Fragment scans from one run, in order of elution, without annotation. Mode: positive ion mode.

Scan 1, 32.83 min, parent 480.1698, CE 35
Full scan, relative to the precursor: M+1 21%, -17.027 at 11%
177.0739 115
319.1350 116
350.1758 89
352.1437 221
395.3716 164
417.0868 95
462.4794 211
463.2945 999
464.0324 107
471.8143 169

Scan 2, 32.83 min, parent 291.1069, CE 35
126.8541 105
169.0787 102
219.9791 125
231.1425 332
245.2056 225
263.1560 115
267.8879 108
272.3185 283
273.1266 999
282.1034 444

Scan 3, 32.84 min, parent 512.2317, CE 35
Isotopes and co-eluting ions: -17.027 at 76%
311.0045 109
334.7443 176
336.1360 125
350.3378 315
361.0200 388
422.0016 157
466.0643 152
476.2614 220
482.1334 106
494.2303 999

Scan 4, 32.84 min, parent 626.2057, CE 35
247.0355 110
260.1752 103
278.2152 678
308.2933 331
344.3132 101
440.2924 128
464.2150 293
479.2469 158
608.2265 999
609.4837 130

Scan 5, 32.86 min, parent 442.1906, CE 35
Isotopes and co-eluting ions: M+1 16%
162.9919 58
320.7944 566
326.1853 49
339.0521 999
374.0947 51
424.3458 43

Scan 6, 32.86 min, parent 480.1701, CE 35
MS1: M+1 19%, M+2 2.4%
301.9685 136
332.0386 112
333.1862 173
335.2077 120
349.1949 128
395.0353 151
415.0193 152
437.2167 143
463.3850 999
464.0126 209

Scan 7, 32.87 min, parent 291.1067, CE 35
126.9477 123
168.9388 149
230.9678 473
245.2331 126
247.1280 156
255.1496 117
263.1538 124
273.0978 999
276.0672 150
282.3253 154

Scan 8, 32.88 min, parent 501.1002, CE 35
234.1455 153
305.3164 999
333.0714 576
339.1882 836
446.2527 190
457.1320 388
469.0861 133
480.7005 175
482.2300 431
483.2735 448

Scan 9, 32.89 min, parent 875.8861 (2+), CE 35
478.3145 601
502.1128 484
601.2091 999
607.4825 772
857.7728 972
921.4782 470
1045.3445 280
1126.5315 614
1150.7457 970
1273.3956 417

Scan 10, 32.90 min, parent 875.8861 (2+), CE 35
478.4730 555
502.2090 344
601.3146 508
607.4316 640
857.8900 589
858.5065 332
921.6738 316
1126.4534 425
1150.7498 999
1273.4093 315

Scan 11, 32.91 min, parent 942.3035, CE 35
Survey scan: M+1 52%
302.1825 746
493.4699 707
528.9588 695
642.8303 681
771.5438 599
866.0945 871
875.1613 590
881.6783 869
884.1383 609
886.6799 999

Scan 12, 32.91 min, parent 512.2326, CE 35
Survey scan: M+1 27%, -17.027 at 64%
308.1285 91
335.2604 173
351.2582 113
361.0744 163
444.6575 81
468.1369 219
476.3661 214
494.2605 999
495.1901 181
502.7466 113

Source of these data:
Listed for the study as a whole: Petroselinum crispum, blank sample
MS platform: LTQ-FT (Thermo Fisher Scientific)
Sample: organism: Petroselinum crispum; tissue: root; treatment: cultivation shelf grown; cultivar: Paramount
Study: LC-MS analysis of parsley
